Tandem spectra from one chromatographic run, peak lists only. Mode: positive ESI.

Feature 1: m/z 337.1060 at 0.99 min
[127.1038, 3%]
[140.0723, 3%]
[148.0586, 2%]
[149.0589, 3%]
[150.0646, 2%]
[164.1017, 5%]
[166.0884, 10%]
[172.0996, 2%]
[200.1264, 5%]
[207.0495, 2%]
[218.0888, 2%]
[253.1569, 3%]
[261.1282, 2%]
[263.1854, 2%]
[265.0798, 2%]
[281.1496, 15%]
[282.1560, 8%]
[288.9954, 3%]
[299.1621, 12%]
[317.1685, 8%]
[330.0429, 2%]
[337.1064, 100%]

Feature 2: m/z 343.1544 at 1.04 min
[86.0979, 9%]
[105.0344, 66%]
[106.0359, 9%]
[120.0815, 40%]
[129.1044, 6%]
[130.9826, 7%]
[163.0752, 100%]
[164.0828, 13%]
[166.0871, 25%]
[167.0918, 7%]
[179.0021, 6%]
[181.1002, 6%]
[184.1006, 7%]
[194.0230, 5%]
[199.1541, 6%]
[213.1313, 5%]
[222.0479, 5%]
[222.0829, 6%]
[227.1033, 7%]
[281.1731, 6%]
[307.9216, 6%]
[313.2094, 5%]

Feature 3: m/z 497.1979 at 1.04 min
[84.0429, 10%]
[96.0458, 16%]
[98.0617, 12%]
[102.0544, 6%]
[126.0536, 37%]
[138.0567, 100%]
[139.0571, 6%]
[168.0645, 7%]
[171.1461, 7%]
[186.0773, 23%]
[195.1502, 6%]
[204.0891, 69%]
[222.0981, 22%]
[235.9746, 8%]
[256.1257, 6%]
[267.1237, 6%]
[276.1096, 24%]
[304.9352, 6%]
[306.0708, 11%]
[337.1081, 8%]
[344.0517, 6%]
[351.9648, 8%]

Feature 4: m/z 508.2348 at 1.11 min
[120.0810, 100%]
[121.0866, 7%]
[131.0474, 12%]
[155.0048, 4%]
[163.0804, 6%]
[166.0866, 79%]
[167.0892, 11%]
[213.0648, 5%]
[231.9756, 4%]
[298.0884, 6%]
[318.9978, 4%]

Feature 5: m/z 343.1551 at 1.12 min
[77.0385, 4%]
[83.0513, 4%]
[103.0520, 6%]
[105.0343, 45%]
[112.9927, 4%]
[120.0803, 65%]
[120.9993, 4%]
[121.0840, 14%]
[163.0772, 61%]
[166.0374, 9%]
[166.0864, 100%]
[167.0926, 5%]
[189.1308, 6%]
[198.0660, 4%]
[213.1404, 6%]
[227.1015, 4%]
[258.9895, 5%]

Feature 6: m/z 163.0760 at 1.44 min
[84.9595, 100%]
[97.0519, 15%]
[97.1025, 11%]
[102.9708, 11%]
[105.0342, 79%]
[106.0395, 8%]
[107.0380, 9%]
[116.9844, 9%]
[117.9815, 6%]
[118.9782, 6%]
[120.0420, 8%]
[120.0731, 11%]
[131.0006, 13%]
[146.1061, 6%]
[163.0734, 82%]

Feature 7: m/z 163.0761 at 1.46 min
[77.0055, 11%]
[78.0076, 6%]
[84.9597, 93%]
[99.0413, 8%]
[105.0330, 80%]
[106.0371, 16%]
[108.0447, 11%]
[112.9945, 7%]
[115.9523, 6%]
[117.0550, 6%]
[119.0057, 12%]
[120.0268, 10%]
[122.0203, 7%]
[124.0972, 11%]
[129.0632, 8%]
[133.9729, 7%]
[145.0210, 15%]
[145.0522, 8%]
[145.9550, 9%]
[163.0777, 100%]

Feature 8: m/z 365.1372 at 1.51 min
[86.0952, 51%]
[96.0474, 77%]
[97.0259, 82%]
[105.0698, 43%]
[113.0895, 43%]
[145.0490, 40%]
[150.0583, 41%]
[199.0971, 45%]
[213.1316, 45%]
[220.0855, 67%]
[226.0397, 48%]
[230.1414, 62%]
[251.1084, 60%]
[251.2994, 48%]
[270.1608, 52%]
[281.1646, 66%]
[292.2039, 44%]
[311.1622, 100%]
[312.1734, 59%]
[313.0902, 45%]
[329.1763, 98%]
[347.1856, 65%]

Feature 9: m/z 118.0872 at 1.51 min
[99.0457, 3%]
[118.0876, 100%]

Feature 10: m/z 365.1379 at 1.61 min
[86.0976, 15%]
[95.0478, 12%]
[121.0669, 24%]
[128.1053, 15%]
[138.0569, 14%]
[139.0564, 13%]
[140.0785, 15%]
[142.1307, 15%]
[147.0449, 13%]
[179.0091, 12%]
[183.1453, 13%]
[190.8703, 13%]
[223.0200, 12%]
[281.1495, 37%]
[289.0832, 14%]
[304.0717, 15%]
[329.1063, 13%]
[329.1638, 37%]
[330.1803, 12%]
[339.2292, 14%]
[347.1805, 15%]
[365.1375, 100%]

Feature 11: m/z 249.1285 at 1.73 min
[84.9610, 100%]
[96.0791, 15%]
[98.9582, 13%]
[110.0755, 24%]
[120.9857, 16%]
[127.0404, 24%]
[133.0345, 15%]
[141.9577, 32%]
[145.0160, 15%]
[150.0630, 45%]
[158.9606, 13%]
[162.9349, 21%]
[163.0267, 33%]
[163.0646, 16%]
[163.1253, 19%]
[165.0087, 18%]
[177.9680, 15%]
[188.1118, 25%]
[190.9704, 15%]
[205.1177, 24%]
[220.9818, 18%]
[231.9980, 15%]

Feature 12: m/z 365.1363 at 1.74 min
[113.0721, 7%]
[129.1030, 9%]
[131.0005, 9%]
[138.0575, 16%]
[144.0656, 7%]
[152.0771, 10%]
[168.1126, 11%]
[168.1480, 9%]
[194.1176, 10%]
[203.1376, 13%]
[209.0355, 7%]
[216.9249, 7%]
[218.8722, 10%]
[233.1479, 7%]
[249.0996, 8%]
[272.9895, 9%]
[281.1462, 12%]
[311.1618, 11%]
[333.0659, 9%]
[337.2004, 7%]
[347.1855, 15%]
[365.1398, 100%]

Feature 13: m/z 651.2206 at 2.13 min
[105.0354, 6%]
[169.1317, 5%]
[179.0042, 5%]
[208.0262, 5%]
[227.8362, 6%]
[286.0651, 5%]
[298.0980, 5%]
[317.0323, 7%]
[337.0698, 8%]
[337.1075, 100%]
[338.1124, 22%]
[339.1104, 13%]
[347.0198, 7%]
[369.9193, 6%]
[369.9639, 6%]
[378.9738, 4%]
[384.8271, 5%]
[431.0832, 5%]
[439.9279, 5%]
[464.9613, 7%]
[493.9319, 4%]
[512.5143, 9%]

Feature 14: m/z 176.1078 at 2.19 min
[84.9598, 30%]
[93.0720, 7%]
[102.9680, 8%]
[105.9808, 7%]
[106.9922, 6%]
[113.9647, 5%]
[117.0617, 5%]
[118.9990, 6%]
[119.0736, 14%]
[128.9866, 5%]
[132.0860, 8%]
[143.0736, 5%]
[149.0139, 11%]
[150.0150, 5%]
[151.9353, 5%]
[152.0503, 10%]
[157.0887, 6%]
[158.0953, 14%]
[159.0971, 5%]
[164.9889, 6%]
[167.0240, 5%]
[176.1102, 100%]

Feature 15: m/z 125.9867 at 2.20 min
[80.9910, 7%]
[81.0714, 7%]
[84.0434, 8%]
[84.9388, 6%]
[84.9596, 100%]
[89.9383, 5%]
[96.0317, 7%]
[97.0646, 5%]
[102.9696, 14%]
[105.0423, 7%]
[108.0776, 6%]
[109.0234, 12%]
[110.9883, 6%]
[115.0335, 7%]
[120.0253, 6%]
[125.9858, 10%]

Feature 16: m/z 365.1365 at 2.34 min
[86.0639, 12%]
[94.0668, 11%]
[100.9924, 10%]
[122.0632, 13%]
[140.0698, 10%]
[152.0722, 10%]
[154.0878, 10%]
[157.0877, 11%]
[170.0855, 11%]
[195.1226, 11%]
[201.1237, 15%]
[244.0032, 14%]
[281.1561, 32%]
[298.0036, 10%]
[306.2543, 13%]
[308.1932, 13%]
[311.1605, 12%]
[311.9439, 10%]
[329.1770, 19%]
[332.0767, 12%]
[344.1034, 11%]
[365.1341, 100%]

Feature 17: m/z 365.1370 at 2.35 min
[112.0398, 7%]
[122.0627, 16%]
[124.0750, 7%]
[126.0937, 7%]
[140.0129, 10%]
[151.0642, 9%]
[158.1191, 8%]
[168.0696, 10%]
[170.0811, 14%]
[173.9582, 7%]
[179.0818, 8%]
[182.0770, 8%]
[188.9876, 8%]
[219.0805, 9%]
[231.9933, 7%]
[254.9740, 7%]
[271.0781, 7%]
[281.1479, 10%]
[311.1598, 14%]
[329.1625, 12%]
[347.2024, 7%]
[365.1392, 100%]

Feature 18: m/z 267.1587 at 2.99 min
[81.0717, 8%]
[85.0635, 6%]
[99.0437, 13%]
[105.0710, 9%]
[107.0851, 11%]
[109.0643, 7%]
[123.0804, 11%]
[131.0862, 10%]
[133.0982, 7%]
[149.0969, 9%]
[151.1088, 7%]
[156.0733, 7%]
[185.1185, 6%]
[187.1081, 6%]
[189.1251, 7%]
[209.1126, 11%]
[210.1195, 6%]
[222.1857, 8%]
[249.1523, 16%]
[250.1530, 9%]
[263.0829, 10%]
[267.1566, 100%]

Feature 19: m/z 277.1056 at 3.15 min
[81.0683, 5%]
[87.0431, 3%]
[100.9745, 3%]
[105.0701, 5%]
[109.1000, 3%]
[118.0629, 4%]
[121.0709, 4%]
[134.0978, 4%]
[144.0818, 5%]
[149.1314, 3%]
[151.1097, 3%]
[162.1302, 3%]
[165.0572, 3%]
[176.0679, 3%]
[179.1107, 3%]
[193.0762, 3%]
[214.0915, 3%]
[224.1765, 3%]
[232.0732, 5%]
[249.1598, 3%]
[250.1075, 3%]
[277.1049, 100%]

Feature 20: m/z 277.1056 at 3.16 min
[82.0796, 8%]
[84.0803, 9%]
[110.0953, 7%]
[121.0863, 12%]
[128.0634, 12%]
[135.0479, 8%]
[157.0233, 7%]
[159.0791, 8%]
[174.9688, 8%]
[184.0786, 8%]
[190.1611, 8%]
[202.1355, 8%]
[219.0554, 8%]
[224.8830, 8%]
[231.1665, 8%]
[232.1958, 7%]
[241.1267, 12%]
[260.1417, 9%]
[264.2061, 7%]
[265.7670, 7%]
[275.1295, 7%]
[277.1039, 100%]

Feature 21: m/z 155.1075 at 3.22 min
[79.0529, 5%]
[83.0495, 5%]
[85.0287, 23%]
[91.0557, 7%]
[93.0707, 7%]
[95.0495, 12%]
[95.0858, 96%]
[96.0878, 4%]
[99.0454, 7%]
[99.0804, 24%]
[101.0592, 6%]
[109.1009, 46%]
[110.1059, 5%]
[113.0607, 10%]
[119.0876, 18%]
[127.1121, 14%]
[137.0960, 35%]
[138.0997, 5%]
[155.1087, 100%]

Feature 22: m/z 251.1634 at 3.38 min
[108.0845, 6%]
[112.9893, 6%]
[130.0768, 5%]
[132.0842, 11%]
[139.0535, 6%]
[143.0836, 6%]
[148.9671, 6%]
[158.0887, 6%]
[169.0687, 8%]
[175.1026, 5%]
[176.0273, 8%]
[193.0949, 7%]
[196.0572, 5%]
[199.0506, 5%]
[200.0581, 6%]
[205.1242, 7%]
[206.1069, 7%]
[207.1595, 7%]
[224.1100, 5%]
[247.0526, 5%]
[249.2392, 7%]
[251.1641, 100%]

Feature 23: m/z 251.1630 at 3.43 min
[80.0513, 8%]
[83.0854, 16%]
[97.0636, 8%]
[101.0618, 8%]
[105.0460, 8%]
[124.1208, 9%]
[133.1081, 11%]
[140.9973, 9%]
[145.1002, 10%]
[153.0227, 9%]
[153.0812, 8%]
[160.0259, 10%]
[162.0741, 12%]
[171.0420, 8%]
[182.0588, 12%]
[187.0988, 9%]
[227.1013, 11%]
[231.1322, 11%]
[232.1876, 9%]
[238.0934, 10%]
[249.1469, 10%]
[251.1633, 100%]

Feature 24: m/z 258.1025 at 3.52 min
[85.0272, 4%]
[95.0479, 4%]
[105.0337, 59%]
[106.0380, 8%]
[138.1034, 4%]
[160.9920, 6%]
[163.0766, 100%]
[164.0801, 81%]
[165.0822, 11%]
[179.0049, 12%]
[197.0149, 10%]
[215.0222, 16%]
[249.0986, 6%]
[258.1040, 14%]

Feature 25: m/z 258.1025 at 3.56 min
[105.0340, 97%]
[106.0371, 28%]
[117.0008, 8%]
[117.0918, 21%]
[118.0940, 14%]
[139.0728, 13%]
[145.0703, 17%]
[157.0531, 7%]
[160.9928, 24%]
[163.0764, 100%]
[164.0804, 98%]
[165.0834, 8%]
[166.0569, 12%]
[179.0025, 37%]
[191.0640, 7%]
[197.0136, 38%]
[197.0872, 17%]
[206.0874, 39%]
[209.0681, 14%]
[215.0241, 42%]
[240.1361, 11%]
[258.1011, 26%]

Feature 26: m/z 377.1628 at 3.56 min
[105.0350, 5%]
[149.0595, 6%]
[160.9920, 10%]
[179.0034, 18%]
[197.0124, 12%]
[197.0859, 9%]
[206.0911, 8%]
[215.0229, 8%]
[258.1030, 100%]
[277.0752, 5%]
[295.0866, 7%]

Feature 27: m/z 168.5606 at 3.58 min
[77.0380, 14%]
[82.0721, 7%]
[84.9619, 7%]
[86.9516, 7%]
[97.9898, 7%]
[105.0340, 100%]
[106.0382, 5%]
[106.9613, 7%]
[109.1032, 5%]
[110.9760, 4%]
[111.0410, 8%]
[112.9735, 4%]
[115.0061, 6%]
[125.1009, 8%]
[126.0242, 7%]
[126.0575, 8%]
[127.0188, 5%]
[131.0031, 14%]
[133.0211, 9%]
[145.1465, 7%]
[147.9840, 5%]
[150.0907, 13%]

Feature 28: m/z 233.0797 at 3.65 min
[81.0698, 5%]
[97.0961, 7%]
[98.9735, 5%]
[101.0616, 4%]
[113.0556, 4%]
[144.9583, 4%]
[145.1053, 2%]
[153.0882, 11%]
[160.9908, 8%]
[162.0439, 4%]
[163.0436, 3%]
[179.0081, 6%]
[193.0708, 6%]
[199.1348, 4%]
[200.1393, 5%]
[207.0338, 4%]
[209.9673, 6%]
[214.1139, 6%]
[217.1438, 27%]
[227.1173, 4%]
[233.0813, 100%]

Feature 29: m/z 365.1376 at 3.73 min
[116.0707, 4%]
[127.0762, 5%]
[131.0831, 5%]
[135.1208, 5%]
[148.1157, 4%]
[151.0766, 4%]
[157.0892, 9%]
[165.0598, 5%]
[189.1062, 5%]
[193.1257, 4%]
[209.1053, 4%]
[217.1251, 5%]
[234.1035, 4%]
[265.1975, 4%]
[279.0922, 6%]
[280.0997, 4%]
[318.2432, 4%]
[332.0764, 5%]
[346.2547, 5%]
[363.1821, 12%]
[363.2124, 12%]
[365.1357, 100%]

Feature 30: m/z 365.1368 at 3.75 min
[95.0873, 8%]
[105.0695, 7%]
[121.1038, 9%]
[137.0939, 7%]
[139.0755, 5%]
[153.0935, 8%]
[159.0922, 6%]
[186.1298, 6%]
[201.0149, 6%]
[219.1411, 7%]
[235.1483, 7%]
[237.0858, 10%]
[247.9332, 6%]
[249.0587, 6%]
[250.1162, 5%]
[270.1638, 6%]
[295.1045, 8%]
[313.0900, 6%]
[320.1865, 6%]
[349.2102, 6%]
[363.2241, 16%]
[365.1386, 100%]

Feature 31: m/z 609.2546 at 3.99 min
[105.0684, 12%]
[107.0826, 10%]
[117.0673, 11%]
[141.0181, 11%]
[141.0656, 8%]
[143.0918, 8%]
[157.1026, 9%]
[159.0816, 8%]
[167.0712, 8%]
[167.0849, 10%]
[179.0058, 9%]
[185.1341, 8%]
[279.1990, 9%]
[309.1756, 8%]
[337.1099, 11%]
[365.3183, 12%]
[383.3329, 13%]
[389.2001, 7%]
[489.2093, 9%]
[549.2322, 11%]
[607.3257, 13%]
[609.2535, 100%]

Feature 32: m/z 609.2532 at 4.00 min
[105.0709, 14%]
[109.0666, 16%]
[119.0855, 17%]
[121.1016, 16%]
[122.0635, 17%]
[131.0788, 14%]
[143.0860, 21%]
[153.0437, 14%]
[164.1228, 14%]
[167.0811, 17%]
[173.0100, 17%]
[203.1091, 20%]
[218.1614, 14%]
[227.1392, 14%]
[243.1226, 28%]
[253.0310, 13%]
[370.2032, 16%]
[549.2212, 16%]
[606.3433, 19%]
[606.3960, 18%]
[607.4035, 25%]
[609.2502, 100%]

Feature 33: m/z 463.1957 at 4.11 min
[93.0604, 4%]
[114.0377, 9%]
[120.0848, 5%]
[132.0209, 4%]
[142.0933, 6%]
[213.1673, 4%]
[239.1612, 5%]
[248.2374, 4%]
[251.1234, 4%]
[261.0930, 7%]
[261.1179, 6%]
[281.1208, 4%]
[298.1720, 5%]
[299.1377, 5%]
[347.1122, 6%]
[358.2131, 5%]
[392.2566, 4%]
[393.1464, 5%]
[446.2878, 5%]
[460.2718, 5%]
[461.2644, 10%]
[463.1974, 100%]

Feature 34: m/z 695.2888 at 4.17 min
[97.1009, 7%]
[115.0524, 6%]
[116.0587, 6%]
[117.0719, 7%]
[131.0863, 6%]
[155.0857, 6%]
[171.1144, 6%]
[181.0976, 7%]
[185.1282, 6%]
[195.1192, 9%]
[197.0917, 7%]
[209.1316, 8%]
[253.1619, 11%]
[267.0540, 6%]
[272.2057, 10%]
[358.2859, 6%]
[445.2783, 6%]
[455.1949, 10%]
[575.2592, 7%]
[635.2671, 7%]
[691.3709, 6%]
[695.2853, 100%]

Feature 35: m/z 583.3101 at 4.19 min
[99.0449, 4%]
[111.0822, 6%]
[119.0836, 4%]
[153.0919, 4%]
[189.1135, 5%]
[197.0880, 8%]
[227.1287, 8%]
[241.1237, 4%]
[262.1275, 4%]
[280.9936, 5%]
[282.1531, 4%]
[337.1055, 10%]
[338.1031, 4%]
[353.2041, 5%]
[355.2415, 8%]
[377.1890, 6%]
[403.1883, 6%]
[569.3074, 4%]
[580.4080, 4%]
[581.2896, 5%]
[581.3346, 11%]
[583.3152, 100%]

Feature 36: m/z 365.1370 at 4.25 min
[85.0349, 6%]
[93.0680, 8%]
[101.0628, 7%]
[105.0688, 12%]
[107.0838, 7%]
[119.0889, 7%]
[125.1009, 6%]
[131.0034, 6%]
[145.0512, 6%]
[163.1525, 6%]
[166.0918, 7%]
[183.1006, 6%]
[209.0793, 7%]
[254.0049, 7%]
[255.0927, 7%]
[261.1923, 6%]
[316.7374, 9%]
[324.1845, 7%]
[331.2184, 8%]
[363.1841, 11%]
[363.2120, 15%]
[365.1395, 100%]

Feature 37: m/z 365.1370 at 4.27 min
[87.0998, 6%]
[93.0702, 7%]
[105.0342, 6%]
[107.0821, 8%]
[119.0848, 12%]
[123.0776, 8%]
[130.0685, 6%]
[131.0691, 6%]
[149.0710, 7%]
[179.1411, 8%]
[195.9955, 7%]
[200.0890, 6%]
[209.1585, 6%]
[211.0887, 7%]
[239.1267, 6%]
[242.1209, 7%]
[271.1411, 8%]
[283.1614, 7%]
[298.1692, 9%]
[301.1451, 6%]
[363.2688, 10%]
[365.1379, 100%]

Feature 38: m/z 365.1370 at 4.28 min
[91.0529, 4%]
[98.9848, 4%]
[109.1009, 4%]
[117.0677, 4%]
[122.0694, 5%]
[136.0779, 5%]
[143.1103, 5%]
[165.0697, 4%]
[172.0814, 4%]
[225.0393, 4%]
[225.1089, 5%]
[243.1039, 5%]
[243.1396, 7%]
[263.0855, 6%]
[279.0818, 5%]
[281.2556, 6%]
[337.2824, 5%]
[345.2476, 7%]
[347.2223, 4%]
[363.1671, 7%]
[363.2279, 5%]
[365.1367, 100%]

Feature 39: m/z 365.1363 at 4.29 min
[81.0589, 7%]
[99.0439, 6%]
[99.0803, 8%]
[111.0838, 6%]
[125.0512, 7%]
[135.0223, 6%]
[135.0836, 7%]
[137.0623, 6%]
[153.0323, 13%]
[161.0504, 5%]
[195.0394, 7%]
[209.0928, 7%]
[229.1339, 6%]
[257.1483, 9%]
[259.1760, 7%]
[270.1826, 6%]
[296.2041, 5%]
[311.1506, 6%]
[325.1805, 6%]
[355.2447, 5%]
[363.1817, 22%]
[365.1396, 100%]

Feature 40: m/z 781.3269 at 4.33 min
[117.0713, 8%]
[129.0709, 11%]
[132.0884, 6%]
[133.0978, 7%]
[135.0819, 9%]
[143.0718, 6%]
[149.0969, 9%]
[154.0761, 10%]
[157.1039, 10%]
[167.0851, 10%]
[179.0840, 6%]
[181.1028, 10%]
[201.1288, 8%]
[227.1359, 6%]
[279.1712, 6%]
[481.2218, 6%]
[541.2371, 7%]
[601.2624, 12%]
[661.2772, 7%]
[721.3055, 12%]
[778.4606, 7%]
[781.3279, 100%]

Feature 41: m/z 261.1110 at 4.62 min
[105.0696, 11%]
[108.9983, 5%]
[114.0598, 6%]
[120.0797, 8%]
[129.0667, 5%]
[133.0797, 4%]
[153.0652, 8%]
[157.1007, 6%]
[160.1226, 10%]
[163.0994, 5%]
[164.9160, 4%]
[174.0368, 6%]
[206.0394, 6%]
[212.9777, 7%]
[214.1270, 7%]
[221.1148, 11%]
[225.0613, 4%]
[225.1498, 5%]
[228.8123, 7%]
[239.7539, 4%]
[252.0957, 8%]
[261.1121, 100%]

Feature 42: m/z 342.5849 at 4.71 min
[77.0379, 13%]
[95.0483, 4%]
[105.0336, 100%]
[106.0383, 5%]
[149.0607, 70%]
[150.0633, 6%]
[163.0777, 5%]
[239.0039, 6%]
[265.0119, 6%]
[283.0275, 39%]
[284.0328, 5%]
[285.0281, 6%]

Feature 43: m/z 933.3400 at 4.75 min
[149.0591, 10%]
[160.9922, 22%]
[179.0022, 18%]
[180.0050, 6%]
[197.0134, 15%]
[215.0228, 6%]
[249.0434, 10%]
[267.0548, 10%]
[327.0535, 5%]
[337.1080, 6%]
[345.0654, 5%]
[347.0127, 6%]
[371.0826, 17%]
[389.0976, 5%]
[451.0396, 20%]
[452.0361, 6%]
[469.0482, 41%]
[470.0502, 6%]
[619.2255, 100%]
[620.2310, 29%]
[621.2266, 10%]
[637.2432, 9%]

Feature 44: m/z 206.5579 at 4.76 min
[77.0410, 15%]
[78.0414, 11%]
[84.9595, 8%]
[93.0008, 7%]
[95.0530, 10%]
[104.9759, 12%]
[105.0334, 100%]
[125.9869, 10%]
[147.9753, 6%]
[150.9818, 8%]
[152.9943, 10%]
[160.9944, 22%]
[165.1281, 6%]
[173.0854, 11%]
[176.9986, 10%]
[184.9886, 12%]
[191.0852, 7%]
[193.9714, 7%]
[196.1228, 11%]
[197.0143, 16%]
[197.9608, 7%]
[198.0159, 6%]

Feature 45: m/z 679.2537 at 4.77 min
[149.0603, 13%]
[160.9916, 15%]
[223.0299, 5%]
[227.1290, 6%]
[239.0003, 5%]
[283.1527, 5%]
[284.0359, 5%]
[285.0626, 4%]
[296.0073, 5%]
[337.1053, 46%]
[338.1098, 11%]
[365.1380, 100%]
[366.1435, 26%]
[469.0441, 5%]
[619.2220, 16%]
[620.2385, 5%]
[621.2433, 5%]
[637.1816, 6%]
[637.2320, 5%]
[661.4307, 4%]

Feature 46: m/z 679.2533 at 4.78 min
[93.0723, 4%]
[149.0626, 5%]
[197.0111, 6%]
[210.1558, 5%]
[223.1382, 7%]
[337.1064, 49%]
[338.1064, 13%]
[365.1387, 100%]
[366.1412, 17%]
[371.0784, 5%]
[619.2207, 21%]
[620.2306, 5%]
[621.2245, 6%]
[677.3776, 4%]

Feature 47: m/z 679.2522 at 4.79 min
[79.0562, 6%]
[119.0871, 6%]
[125.1004, 7%]
[149.0602, 10%]
[175.1154, 4%]
[197.0154, 4%]
[223.1337, 6%]
[227.1278, 6%]
[307.1930, 5%]
[309.0456, 4%]
[337.1070, 52%]
[338.1103, 13%]
[339.1155, 8%]
[362.2377, 4%]
[365.1380, 100%]
[366.1443, 25%]
[368.2545, 5%]
[371.1889, 5%]
[522.8351, 5%]
[619.2338, 11%]
[676.4169, 5%]

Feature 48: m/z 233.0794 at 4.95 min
[95.0906, 10%]
[101.0268, 7%]
[105.0326, 16%]
[125.9895, 7%]
[131.0036, 8%]
[135.1103, 11%]
[161.0170, 12%]
[178.0883, 8%]
[185.0971, 8%]
[187.1106, 8%]
[203.0564, 6%]
[206.9933, 11%]
[207.9814, 7%]
[210.1275, 15%]
[233.0810, 100%]

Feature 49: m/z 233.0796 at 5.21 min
[84.9609, 11%]
[88.0781, 9%]
[95.0512, 10%]
[105.0143, 11%]
[105.0349, 100%]
[106.0374, 10%]
[125.0335, 9%]
[125.0934, 9%]
[143.9960, 10%]
[150.9856, 14%]
[160.9895, 34%]
[162.9775, 9%]
[179.0015, 30%]
[187.1358, 9%]
[188.1379, 9%]
[198.9979, 10%]
[212.0316, 9%]
[215.0186, 22%]
[216.0260, 13%]
[219.0666, 12%]
[219.1348, 15%]
[233.0820, 91%]

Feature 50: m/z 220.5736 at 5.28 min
[77.0410, 8%]
[81.0322, 11%]
[90.9490, 9%]
[96.0517, 9%]
[104.9967, 10%]
[105.0351, 100%]
[116.9985, 9%]
[118.0935, 10%]
[150.9870, 13%]
[160.9729, 11%]
[160.9912, 27%]
[161.9902, 11%]
[165.0584, 8%]
[165.9867, 11%]
[179.0030, 52%]
[179.0268, 9%]
[185.9852, 10%]
[197.0117, 21%]
[203.0346, 9%]
[203.1832, 8%]
[215.0245, 25%]
[215.0576, 9%]

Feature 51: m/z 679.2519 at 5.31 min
[337.1064, 100%]
[338.1096, 18%]
[365.1392, 68%]
[366.1406, 10%]

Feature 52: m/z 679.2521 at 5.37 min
[337.1064, 54%]
[337.2052, 7%]
[338.1090, 12%]
[365.1382, 100%]
[366.1407, 27%]
[367.1464, 7%]

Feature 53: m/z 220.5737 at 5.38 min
[77.0379, 11%]
[81.0333, 4%]
[104.9972, 5%]
[105.0342, 100%]
[106.0367, 7%]
[132.9779, 7%]
[147.9841, 4%]
[160.9904, 14%]
[163.0741, 6%]
[179.0045, 12%]
[184.0067, 8%]
[197.0143, 17%]
[212.9789, 4%]
[215.0258, 24%]

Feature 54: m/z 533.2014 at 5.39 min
[105.0334, 46%]
[160.9911, 9%]
[163.0764, 32%]
[179.0021, 11%]
[197.0129, 9%]
[215.0238, 6%]
[301.1107, 15%]
[362.1289, 100%]
[363.1315, 11%]
[399.1131, 4%]
[503.1381, 13%]
[521.1494, 5%]

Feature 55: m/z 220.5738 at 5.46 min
[105.0336, 100%]
[106.0359, 7%]
[163.0755, 18%]
[164.0798, 6%]
[197.0119, 11%]
[215.0246, 15%]
[218.0714, 6%]

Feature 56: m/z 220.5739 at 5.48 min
[77.0383, 10%]
[105.0339, 100%]
[106.0375, 5%]
[117.0006, 4%]
[160.9944, 9%]
[163.0776, 19%]
[179.0031, 8%]
[197.0141, 8%]
[215.0266, 24%]

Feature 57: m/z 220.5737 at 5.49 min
[77.0387, 7%]
[105.0342, 100%]
[106.0367, 9%]
[160.9926, 10%]
[163.0756, 14%]
[164.0809, 4%]
[179.0023, 7%]
[197.0130, 12%]
[198.0119, 5%]
[209.0709, 10%]
[215.0264, 17%]
[218.0700, 4%]

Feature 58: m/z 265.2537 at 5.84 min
[81.0694, 37%]
[83.0843, 30%]
[85.0995, 12%]
[93.0702, 17%]
[95.0849, 22%]
[97.0647, 20%]
[97.1022, 33%]
[107.0867, 14%]
[109.1019, 25%]
[111.1181, 15%]
[121.1021, 21%]
[122.1045, 10%]
[123.1162, 13%]
[125.0987, 7%]
[135.1182, 17%]
[136.1175, 9%]
[137.1345, 8%]
[149.1376, 14%]
[163.1528, 9%]
[247.2427, 55%]
[248.2414, 11%]
[265.2560, 100%]

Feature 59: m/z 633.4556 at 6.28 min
[95.0852, 1%]
[118.0913, 1%]
[119.0904, 1%]
[133.0877, 1%]
[145.0622, 1%]
[163.1150, 1%]
[175.0776, 1%]
[215.0262, 1%]
[279.2500, 1%]
[375.2220, 1%]
[392.2615, 1%]
[410.6935, 1%]
[528.4880, 1%]
[591.3858, 1%]
[601.2523, 1%]
[605.2178, 1%]
[630.4388, 1%]
[630.5089, 1%]
[631.3707, 1%]
[631.4147, 2%]
[631.5127, 2%]
[633.4558, 100%]

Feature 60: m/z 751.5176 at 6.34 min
[89.0616, 2%]
[97.0977, 2%]
[118.0848, 1%]
[121.0650, 2%]
[126.9587, 1%]
[208.9765, 2%]
[217.1289, 1%]
[221.1496, 1%]
[227.0713, 1%]
[235.1327, 1%]
[243.0126, 2%]
[327.1478, 1%]
[377.2614, 1%]
[401.2675, 2%]
[407.2489, 1%]
[411.1984, 4%]
[437.2422, 1%]
[451.2609, 1%]
[730.5300, 1%]
[747.5663, 3%]
[749.4921, 1%]
[751.5186, 100%]

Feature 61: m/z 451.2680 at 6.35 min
[85.1028, 10%]
[87.0437, 5%]
[89.0593, 11%]
[95.0860, 8%]
[133.0850, 6%]
[135.0824, 7%]
[135.1171, 8%]
[139.0552, 6%]
[160.9814, 6%]
[175.1109, 8%]
[222.9706, 5%]
[239.0978, 7%]
[239.1580, 9%]
[276.1671, 7%]
[313.2808, 6%]
[337.2848, 9%]
[413.1938, 6%]
[414.1786, 5%]
[434.3164, 5%]
[435.3676, 7%]
[449.2586, 8%]
[451.2677, 100%]

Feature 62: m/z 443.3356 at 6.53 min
[83.0808, 7%]
[119.0836, 8%]
[121.0973, 6%]
[147.0750, 5%]
[149.0581, 8%]
[153.9372, 5%]
[171.0781, 6%]
[196.9724, 5%]
[203.1304, 6%]
[226.1763, 5%]
[246.1587, 5%]
[265.2326, 6%]
[269.9236, 5%]
[333.1127, 5%]
[343.9987, 5%]
[379.2518, 5%]
[389.1302, 6%]
[418.2949, 6%]
[428.3535, 6%]
[441.3282, 6%]
[441.3737, 5%]
[443.3371, 100%]

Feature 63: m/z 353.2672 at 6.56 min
[75.0271, 8%]
[86.9757, 7%]
[89.0585, 9%]
[94.0545, 8%]
[95.0170, 8%]
[117.9683, 7%]
[131.0009, 7%]
[131.0919, 7%]
[155.9872, 7%]
[180.1409, 8%]
[207.0529, 7%]
[224.1024, 8%]
[232.1428, 12%]
[233.1122, 8%]
[237.1984, 8%]
[286.0323, 12%]
[313.2037, 9%]
[313.2881, 7%]
[331.2210, 7%]
[331.2719, 10%]
[339.2719, 7%]
[353.2698, 100%]

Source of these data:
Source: Homo sapiens
MS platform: maXis
Sample: cesarean delivery: No; clinical group: rotavirus vaccine non-responder; extract: 90% ethanol; treatment: antibiotic use: <1 month; material: stool
Project: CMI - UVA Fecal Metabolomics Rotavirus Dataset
